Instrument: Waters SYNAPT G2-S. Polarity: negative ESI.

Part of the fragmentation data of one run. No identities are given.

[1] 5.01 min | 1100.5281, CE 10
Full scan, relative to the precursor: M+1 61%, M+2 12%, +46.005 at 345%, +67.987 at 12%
Ion m/z = 762.5511; 789.1686; 901.4982; 1032.5424; 1033.5422; 1035.5728; 1053.5582; 1055.5178; 1078.1338; 1085.4487; 1100.5118
Int. = 88; 33; 37; 76; 37; 35; 29; 96; 63; 100; 80

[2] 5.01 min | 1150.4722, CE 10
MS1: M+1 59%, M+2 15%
Ion m/z = 116.9325; 117.9270; 221.1230; 816.7572; 969.3441; 1035.5494; 1102.5276; 1102.5972; 1108.0635; 1136.4551; 1138.4148; 1150.4774
Int. = 19; 17; 12; 9; 20; 25; 10; 12; 27; 19; 25; 100

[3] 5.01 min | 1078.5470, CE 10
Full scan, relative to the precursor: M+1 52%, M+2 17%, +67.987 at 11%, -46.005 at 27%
Ion m/z = 245.0747; 355.9702; 576.3952; 672.4085; 673.4249; 685.0099; 797.6016; 803.5953; 814.0382; 831.0442; 836.3255; 849.7719; 870.4783; 870.5396; 871.4953; 873.7304; 889.2618; 901.5530; 910.7105; 919.4824; 921.4417; 964.1231; 970.8766; 980.6870; 994.1562; 1006.0931; 1009.9309; 1032.5411; 1032.5955; 1033.5415; 1033.5654; 1033.6788; 1034.5366; 1034.5541; 1076.6544; 1078.5461
Int. = 2; 2; 1; 1; 1; 2; 1; 1; 1; 1; 1; 1; 1; 1; 3; 1; 1; 1; 1; 1; 1; 1; 1; 1; 1; 1; 1; 48; 6; 17; 10; 1; 3; 5; 1; 100

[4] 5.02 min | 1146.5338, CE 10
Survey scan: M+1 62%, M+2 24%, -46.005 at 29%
Ion m/z = 736.0048; 767.0057; 891.0229; 1022.7703; 1032.5411; 1033.5457; 1069.6185; 1078.5647; 1084.4167; 1085.5070; 1100.4648; 1100.5206; 1100.5867; 1101.5259; 1101.5658; 1101.5933; 1102.5358; 1103.5479; 1104.4384; 1126.1447; 1146.5282
Int. = 4; 5; 6; 7; 23; 15; 8; 13; 6; 7; 4; 39; 5; 9; 21; 11; 14; 7; 4; 6; 100

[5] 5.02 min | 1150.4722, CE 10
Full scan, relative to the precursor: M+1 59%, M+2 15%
Ion m/z = 639.4199; 914.3549; 933.9894; 1104.5437; 1106.7892; 1133.4532; 1150.4696
Int. = 11; 14; 30; 11; 47; 21; 100

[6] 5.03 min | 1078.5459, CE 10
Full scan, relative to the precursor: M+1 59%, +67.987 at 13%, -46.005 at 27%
Ion m/z = 189.7873; 206.8263; 221.1693; 224.2154; 238.1810; 278.2293; 285.8952; 342.3218; 388.0032; 454.2797; 486.4825; 519.4600; 540.6544; 672.4037; 687.3107; 696.7014; 702.4307; 710.5048; 813.7710; 819.1496; 821.6978; 876.4568; 923.6987; 931.1587; 962.6429; 971.3721; 1032.5419; 1032.5736; 1032.6118; 1033.5413; 1034.5461; 1034.5781; 1035.5455; 1057.9962; 1070.5316; 1078.5468
Int. = 4; 4; 4; 3; 4; 3; 2; 3; 4; 3; 5; 2; 3; 5; 3; 4; 3; 2; 3; 2; 3; 4; 3; 3; 4; 3; 64; 7; 5; 47; 6; 4; 4; 3; 2; 100

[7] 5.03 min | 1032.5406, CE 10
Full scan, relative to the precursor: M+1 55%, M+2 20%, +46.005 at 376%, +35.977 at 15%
Ion m/z = 576.3890; 577.3875; 754.6243; 766.9213; 796.1141; 871.5146; 947.2566; 947.3954; 1032.5432
Int. = 2; 5; 8; 3; 5; 4; 4; 8; 100

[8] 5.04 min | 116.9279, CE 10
Ion m/z = 99.9274
Int. = 100

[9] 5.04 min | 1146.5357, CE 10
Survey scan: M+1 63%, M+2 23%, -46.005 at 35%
Ion m/z = 353.2843; 921.0802; 1032.5229; 1032.5375; 1032.6074; 1034.5680; 1100.5188; 1100.5513; 1102.4584; 1102.5370; 1146.5363
Int. = 20; 39; 55; 59; 24; 63; 76; 100; 27; 32; 88

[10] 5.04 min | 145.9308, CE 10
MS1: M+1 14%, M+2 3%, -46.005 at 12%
Ion m/z = 73.2333
Int. = 100

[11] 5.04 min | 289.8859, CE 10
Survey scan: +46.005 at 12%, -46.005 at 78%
Ion m/z = 199.8557; 203.9025; 227.8649; 229.8790; 229.9773; 244.8897
Int. = 49; 100; 37; 85; 37; 66

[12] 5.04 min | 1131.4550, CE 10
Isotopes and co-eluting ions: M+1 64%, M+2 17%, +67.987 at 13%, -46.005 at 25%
Ion m/z = 498.5514; 808.7701; 997.4301; 1065.5541; 1085.4652; 1131.4535
Int. = 25; 23; 35; 65; 100; 64

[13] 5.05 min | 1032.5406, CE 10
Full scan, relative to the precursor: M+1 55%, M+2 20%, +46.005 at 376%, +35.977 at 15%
Ion m/z = 577.3884; 577.6415; 673.4343; 957.7182; 999.4702; 1032.5326
Int. = 22; 16; 14; 10; 53; 100

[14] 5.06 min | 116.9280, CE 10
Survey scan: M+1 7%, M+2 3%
Ion m/z = 99.9256; 116.9279
Int. = 19; 100

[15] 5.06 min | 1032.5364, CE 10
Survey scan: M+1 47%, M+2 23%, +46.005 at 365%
Ion m/z = 113.0321; 575.3874; 577.3878; 704.7787; 739.4429; 987.3900; 1032.5498
Int. = 44; 26; 51; 27; 34; 36; 100

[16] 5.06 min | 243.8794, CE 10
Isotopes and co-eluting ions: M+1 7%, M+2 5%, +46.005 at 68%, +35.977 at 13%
Ion m/z = 174.9545; 201.1098; 208.8667
Int. = 25; 53; 100

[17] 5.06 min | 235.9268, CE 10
Ion m/z = 82.4416; 145.9301; 149.9086; 151.9236
Int. = 29; 40; 100; 58

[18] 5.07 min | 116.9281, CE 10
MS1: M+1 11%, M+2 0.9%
Ion m/z = 87.1112; 99.9278; 101.9319; 116.9279
Int. = 54; 53; 38; 100

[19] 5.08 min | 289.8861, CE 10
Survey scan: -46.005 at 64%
Ion m/z = 209.8764; 212.9713; 225.8674; 226.8772; 239.7328
Int. = 41; 68; 100; 39; 32

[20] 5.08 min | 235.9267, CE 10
Ion m/z = 148.8807; 149.9096; 161.9079; 195.0867; 219.8627
Int. = 56; 43; 26; 100; 94

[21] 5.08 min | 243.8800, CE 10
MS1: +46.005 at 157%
Ion m/z = 174.9573; 200.8769; 222.8314; 227.8578; 228.8553
Int. = 55; 33; 38; 100; 88

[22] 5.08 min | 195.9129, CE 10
Ion m/z = 131.8997; 158.0546; 165.8833
Int. = 76; 71; 100

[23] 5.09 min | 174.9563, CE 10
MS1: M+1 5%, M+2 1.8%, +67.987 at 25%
Ion m/z = 51.9244; 60.0243; 70.9171; 81.9805; 124.8573; 130.9649; 159.8633
Int. = 81; 100; 39; 37; 83; 56; 76

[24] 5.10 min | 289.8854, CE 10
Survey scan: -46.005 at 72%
Ion m/z = 147.8919; 171.8745; 201.8910; 227.8694; 227.8825
Int. = 100; 96; 31; 94; 44

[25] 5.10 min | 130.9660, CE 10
Ion m/z = 83.0469; 115.0022
Int. = 29; 100

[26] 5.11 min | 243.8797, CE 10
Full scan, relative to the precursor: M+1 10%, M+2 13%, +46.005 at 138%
Ion m/z = 151.0622
Int. = 100

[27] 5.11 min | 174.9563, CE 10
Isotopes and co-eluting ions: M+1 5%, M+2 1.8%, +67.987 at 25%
Ion m/z = 86.9766; 118.9671; 130.9651; 130.9709; 146.9615; 174.9552
Int. = 49; 89; 24; 67; 100; 43

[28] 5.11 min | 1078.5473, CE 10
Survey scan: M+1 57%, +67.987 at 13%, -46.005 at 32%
Ion m/z = 761.6943; 871.4772; 886.0613; 997.8650; 1031.5116; 1032.5317; 1033.5472; 1033.5967; 1034.5675; 1046.4574; 1069.2886; 1078.5393
Int. = 17; 8; 25; 22; 16; 100; 85; 11; 12; 10; 21; 74

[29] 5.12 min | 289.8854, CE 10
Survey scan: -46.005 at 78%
Ion m/z = 225.8707; 227.8907; 228.8724; 245.8589; 245.8743; 246.8568; 254.8140
Int. = 56; 40; 60; 31; 44; 42; 100

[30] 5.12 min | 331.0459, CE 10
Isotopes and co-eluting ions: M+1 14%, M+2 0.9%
Ion m/z = 214.0251; 227.8497; 287.7761; 316.0324
Int. = 34; 100; 43; 48

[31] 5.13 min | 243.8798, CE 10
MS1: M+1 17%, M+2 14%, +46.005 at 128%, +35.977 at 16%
Ion m/z = 157.0617; 172.0522; 174.9536; 183.8698; 225.8727; 226.8737
Int. = 100; 61; 61; 57; 50; 70

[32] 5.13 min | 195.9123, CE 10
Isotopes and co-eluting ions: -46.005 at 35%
Ion m/z = 93.5240; 105.0956; 132.9046; 151.0004
Int. = 48; 56; 100; 59

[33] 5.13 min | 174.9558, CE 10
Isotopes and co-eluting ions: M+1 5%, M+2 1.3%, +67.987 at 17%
Ion m/z = 86.9743
Int. = 100

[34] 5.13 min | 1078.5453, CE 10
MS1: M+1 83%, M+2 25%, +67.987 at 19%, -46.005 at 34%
Ion m/z = 680.8307; 786.0001; 842.5578; 870.4897; 890.9705; 900.4905; 931.8325; 932.5270; 937.8961; 1032.5323; 1032.5488; 1033.5457; 1034.5331; 1035.5527; 1069.8972; 1077.0116; 1078.5464
Int. = 3; 5; 6; 5; 3; 3; 11; 4; 9; 12; 12; 3; 10; 5; 11; 3; 100

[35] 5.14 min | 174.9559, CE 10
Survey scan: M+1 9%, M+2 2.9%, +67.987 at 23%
Ion m/z = 57.0437; 59.9002; 86.9758; 100.9252; 101.9111; 112.8915; 114.0324; 127.0683; 130.9627; 130.9672; 132.0699; 149.9569; 154.9762; 155.9523; 159.8971; 164.1335; 167.0128; 168.0368
Int. = 71; 44; 21; 100; 59; 40; 55; 21; 33; 30; 36; 33; 40; 51; 48; 63; 38; 90

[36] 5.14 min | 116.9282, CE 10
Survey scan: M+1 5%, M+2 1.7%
Ion m/z = 116.9278
Int. = 100

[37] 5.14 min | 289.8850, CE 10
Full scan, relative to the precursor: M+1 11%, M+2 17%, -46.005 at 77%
Ion m/z = 207.8561; 227.8495; 227.8872; 271.8723
Int. = 35; 53; 100; 95

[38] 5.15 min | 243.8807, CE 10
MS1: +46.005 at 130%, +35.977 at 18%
Ion m/z = 94.4302; 200.8814; 207.8585
Int. = 71; 79; 100

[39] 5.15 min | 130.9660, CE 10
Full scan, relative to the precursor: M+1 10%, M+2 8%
Ion m/z = 51.1056
Int. = 100

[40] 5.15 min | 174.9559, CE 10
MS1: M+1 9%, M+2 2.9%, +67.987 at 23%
Ion m/z = 86.9755; 159.8945
Int. = 42; 100
